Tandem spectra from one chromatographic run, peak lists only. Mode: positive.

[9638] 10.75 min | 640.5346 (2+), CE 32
over 70%: 187.108 | 30 to 70%: 147.076 129.102 120.080 | 10 to 30%: 633.051 464.375 263.406 210.221 160.226 130.050 121.049 97.404

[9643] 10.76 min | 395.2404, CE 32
over 70%: 395.240 | 30 to 70%: 381.159 363.150 301.108 | 10 to 30%: 377.156 327.127 56.965 | up to 10%: 345.134 319.122 309.112 275.134 257.123 67.072 54.919

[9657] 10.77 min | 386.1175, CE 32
over 70%: 368.189 326.177 132.012 | 30 to 70%: 250.210

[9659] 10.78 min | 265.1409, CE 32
over 70%: 220.993 207.136 | 30 to 70%: 251.005 237.908 202.985 190.985 146.974 84.960 | 10 to 30%: 251.923 247.172 236.882 232.999

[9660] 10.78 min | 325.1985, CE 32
over 70%: 296.952 220.882 218.869 202.874 | 30 to 70%: 314.965 308.973 290.962 201.867 84.937 | 10 to 30%: 144.995 131.087

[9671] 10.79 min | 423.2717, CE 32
over 70%: 423.278 | 30 to 70%: 391.179 | 10 to 30%: 373.169 369.207 | up to 10%: 409.193 405.257 392.178 391.296 387.218 355.161 351.194 341.212 337.149 333.133 323.201 315.128 271.131 267.087 255.139 253.119 249.082 229.122 225.129 183.120 175.073 69.070

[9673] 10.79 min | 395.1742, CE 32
over 70%: 395.177 | 30 to 70%: 381.154 377.159 363.146 301.108 | 10 to 30%: 345.140 327.127 271.083 | up to 10%: 359.155 319.124 309.118 275.128 274.193 257.126 70.911 56.965

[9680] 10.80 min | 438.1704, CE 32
over 70%: 388.136 | 10 to 30%: 406.154 392.185 377.106 374.171 358.144 348.111 344.102 277.051 55.935 | up to 10%: 345.095 109.089 89.896

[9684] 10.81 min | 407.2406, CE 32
over 70%: 389.141 | 30 to 70%: 371.131 | 10 to 30%: 283.063 | up to 10%: 390.143 387.127 375.203 369.113 357.191 353.121 337.094 265.054 199.021 72.937 55.935

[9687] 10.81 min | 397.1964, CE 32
over 70%: 397.197 | 10 to 30%: 379.187 | up to 10%: 357.205

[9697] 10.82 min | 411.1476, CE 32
over 70%: 391.123 | 30 to 70%: 397.146 393.136 379.128 361.124 339.092 191.001 | 10 to 30%: 409.134 365.145 363.130 321.081 269.050 241.054 205.019 187.006 176.985 172.990 | up to 10%: 353.110 343.117 335.112 305.087 293.082 291.069 279.072 265.051 184.991 183.011 125.097

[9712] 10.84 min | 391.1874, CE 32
over 70%: 373.168 | 30 to 70%: 267.090 249.080 | 10 to 30%: 355.158 329.141 | up to 10%: 371.152 347.153 337.146 285.099 275.095 248.072 227.060 209.049 205.019 185.049 181.053 167.037 153.023 149.023 56.965

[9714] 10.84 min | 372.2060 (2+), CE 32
over 70%: 391.179 354.180 | 30 to 70%: 138.489

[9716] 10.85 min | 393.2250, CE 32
over 70%: 375.181 | 30 to 70%: 379.191 | 10 to 30%: 361.181 357.178 269.096 267.092

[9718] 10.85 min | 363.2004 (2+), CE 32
over 70%: 388.717 268.915 120.340

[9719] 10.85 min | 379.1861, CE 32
over 70%: 379.181 | 10 to 30%: 377.188 361.173 337.142 95.086 | up to 10%: 281.805 137.836

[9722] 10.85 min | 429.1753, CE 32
over 70%: 397.157 56.150 | 30 to 70%: 126.865 52.226

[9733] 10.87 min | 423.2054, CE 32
over 70%: 391.179 | 30 to 70%: 373.167 | 10 to 30%: 409.189 | up to 10%: 333.130 303.156 293.106 98.970 61.969

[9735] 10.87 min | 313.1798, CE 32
over 70%: 299.062 | 30 to 70%: 313.177 91.054 | 10 to 30%: 283.030 281.051 149.023 | up to 10%: 300.062 299.119 297.047 296.953 295.169 277.159 266.994 265.016 253.157 220.881 185.099 171.080 159.081 119.085 56.036

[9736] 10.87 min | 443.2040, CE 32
over 70%: 443.204 | 10 to 30%: 363.239 | up to 10%: 331.653 244.151 84.081 72.938

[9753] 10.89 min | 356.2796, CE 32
over 70%: 356.284 | 30 to 70%: 58.065 | 10 to 30%: 123.117 | up to 10%: 140.144 86.097 84.081 81.070 67.053 59.967

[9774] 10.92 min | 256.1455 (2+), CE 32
over 70%: 196.920 85.029 | 30 to 70%: 242.931 241.952 214.930 162.114 | 10 to 30%: 227.939 224.919 203.939 196.104 195.638 185.928 183.911 174.613 168.926 167.604 160.597 154.597 153.590 147.589 144.102 131.087 95.085 88.039 84.960 81.069 79.054 60.081

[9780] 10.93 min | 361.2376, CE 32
over 70%: 361.242 343.227 325.216 | 30 to 70%: 213.128 | 10 to 30%: 317.208 307.204 245.150 231.137 227.145 185.134 183.117 173.133 171.116 157.101 155.087 145.101 143.085 137.097 133.101 131.085 129.070 119.086 117.071 105.070 95.085 93.070 91.054 81.070

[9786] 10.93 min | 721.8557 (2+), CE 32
over 70%: 201.123 182.081 | 30 to 70%: 281.150 229.118 165.054 136.075 120.081 | 10 to 30%: 1162.552 1049.457 936.394 934.433 376.189 245.076 123.045 | up to 10%: 1163.564 937.350 674.298 463.223 396.157 358.162 345.137 244.095 230.115 185.165 156.104 147.043 141.103 101.071

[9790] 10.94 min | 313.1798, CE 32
over 70%: 299.062 | 30 to 70%: 313.181 91.054 | 10 to 30%: 283.030 281.049 149.023 | up to 10%: 302.792 300.066 297.043 296.955 295.171 282.050 280.992 255.140 229.122 219.118 217.123 211.112 171.081 159.082 157.102 156.997 129.070 109.066 95.085 84.961 57.070

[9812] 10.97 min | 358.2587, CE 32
over 70%: 358.262 | 10 to 30%: 155.144 137.132 95.085 81.070 | up to 10%: 329.902

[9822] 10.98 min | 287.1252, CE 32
over 70%: 287.128 | 30 to 70%: 220.884 84.960 | 10 to 30%: 259.063 258.882 255.096 240.871 218.869 202.873 | up to 10%: 273.091 219.874 109.100

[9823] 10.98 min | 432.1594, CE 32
over 70%: 414.150 277.052 | 30 to 70%: 284.390 258.355 160.995 97.722 81.845

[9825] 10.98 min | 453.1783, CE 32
over 70%: 435.171 | 30 to 70%: 84.344 | 10 to 30%: 308.934 56.845

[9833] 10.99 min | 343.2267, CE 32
over 70%: 325.218 315.884 297.877 | 30 to 70%: 329.904 307.207 213.126 171.120 145.103 143.085 | 10 to 30%: 93.070 62.043

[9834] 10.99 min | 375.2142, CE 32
over 70%: 375.214 | up to 10%: 357.203

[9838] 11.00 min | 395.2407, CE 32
over 70%: 395.244 | 10 to 30%: 377.234 | up to 10%: 359.220 80.543 57.483

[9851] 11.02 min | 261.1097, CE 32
over 70%: 261.109 | up to 10%: 214.961 135.011

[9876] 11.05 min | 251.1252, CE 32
over 70%: 251.122 | 30 to 70%: 206.980 | 10 to 30%: 236.992 218.981 188.970 | up to 10%: 219.138 174.956 173.012 161.012 98.985 90.886 84.960

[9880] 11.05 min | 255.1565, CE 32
over 70%: 241.037 240.942 84.960 | 30 to 70%: 227.024 225.044 196.920 139.073 | 10 to 30%: 241.949 223.064 214.927 213.011 211.030 198.929 157.102 123.041 80.948

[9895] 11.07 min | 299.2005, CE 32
over 70%: 299.199 | 10 to 30%: 283.042 281.193 281.055 157.102 | up to 10%: 285.863 285.030 272.858 255.860 239.182 207.118 201.131 197.132 185.132 183.116 171.117 169.103 159.117 159.081 145.101 143.085 131.087 129.070 117.072 105.071 72.072 52.948

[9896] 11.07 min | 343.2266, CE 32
over 70%: 343.231 | 30 to 70%: 325.219 315.885 297.879 | 10 to 30%: 329.900 311.888 307.209 271.169 217.750 171.119 119.087 51.956

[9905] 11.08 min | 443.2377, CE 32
over 70%: 443.238 | 10 to 30%: 425.192 | up to 10%: 397.202 308.095 100.092 80.948

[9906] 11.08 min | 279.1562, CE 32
over 70%: 279.159 | 30 to 70%: 149.024 | 10 to 30%: 232.928 221.117 84.960 | up to 10%: 265.027 261.146 251.085 235.891 235.016 233.070 218.869 214.921 208.883 163.072 80.948 72.938 56.985

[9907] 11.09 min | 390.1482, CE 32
over 70%: 372.145 72.938 55.935 | 30 to 70%: 184.019

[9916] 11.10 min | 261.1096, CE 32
over 70%: 261.109 | up to 10%: 139.072 135.012

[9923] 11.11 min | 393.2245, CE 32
over 70%: 393.222 | 10 to 30%: 375.208 | up to 10%: 357.191 306.824 201.962 156.806 126.019

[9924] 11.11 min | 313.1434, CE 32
over 70%: 299.062 | 30 to 70%: 91.054 | 10 to 30%: 283.031 281.051 149.023 | up to 10%: 300.063 299.141 297.045 296.959 295.168 284.998 280.967 265.018 255.134 237.125 211.111 171.080 82.944 71.086 57.070

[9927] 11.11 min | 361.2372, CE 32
over 70%: 343.217 325.211 80.948 | 30 to 70%: 125.877 118.094

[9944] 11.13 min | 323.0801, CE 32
over 70%: 323.080 295.085 197.012 179.001 | 30 to 70%: 308.939 218.868 208.882 160.991 | 10 to 30%: 277.081 276.873 236.879 234.903 224.879 220.884 207.875 206.869 190.872 176.985 84.938 72.937 | up to 10%: 302.787 290.928 216.999 216.887 215.023 210.793 209.887 191.880

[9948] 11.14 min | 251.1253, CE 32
over 70%: 206.980 | 30 to 70%: 236.991 218.981 188.969 173.012 98.985 | 10 to 30%: 233.117 220.994 219.058 192.966 161.012 84.960 | up to 10%: 143.002 84.050 59.049

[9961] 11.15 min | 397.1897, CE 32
over 70%: 383.174 365.164 303.125 | 30 to 70%: 321.138 | 10 to 30%: 379.184 347.149 311.212 277.146 223.103 56.965 | up to 10%: 329.140 302.834 259.136 205.023 193.087 176.908 159.126 143.031 84.977 83.948

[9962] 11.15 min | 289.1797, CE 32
over 70%: 289.182 271.169 | 30 to 70%: 243.175 229.160 155.085 81.034 | 10 to 30%: 243.088 225.164 201.091 187.075 183.080 173.096 173.060 169.101 159.081 157.101 147.080 145.101 145.065 143.086 133.064 131.086 129.070 117.070 105.070 91.055 81.070 67.054

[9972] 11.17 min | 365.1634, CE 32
over 70%: 336.934 321.140 303.124 | 30 to 70%: 351.155 218.869 176.986 | 10 to 30%: 315.192 314.876 223.103 202.874 125.093

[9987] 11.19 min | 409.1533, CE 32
over 70%: 363.151 | 30 to 70%: 381.156 345.140 265.111 | 10 to 30%: 391.168 337.172 319.160 283.123 248.196 247.101 239.094 221.087 74.966

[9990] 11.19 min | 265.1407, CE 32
over 70%: 265.137 | 10 to 30%: 251.007 247.168 237.907 220.997 206.870 202.985 84.961 | up to 10%: 232.999 188.969 176.898 146.975 72.937 72.913

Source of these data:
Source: Homo sapiens
MS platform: Thermo Q Exactive HF-X Orbitrap
Birth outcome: Live birth
Material: seminal plasma
Clinical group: low semen quality
Run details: chromatography: Reversed phase; Acquity UPLC HSS T3 C18 (100 x 2.1mm, 1.8um); seminal quality: LSQ
Project: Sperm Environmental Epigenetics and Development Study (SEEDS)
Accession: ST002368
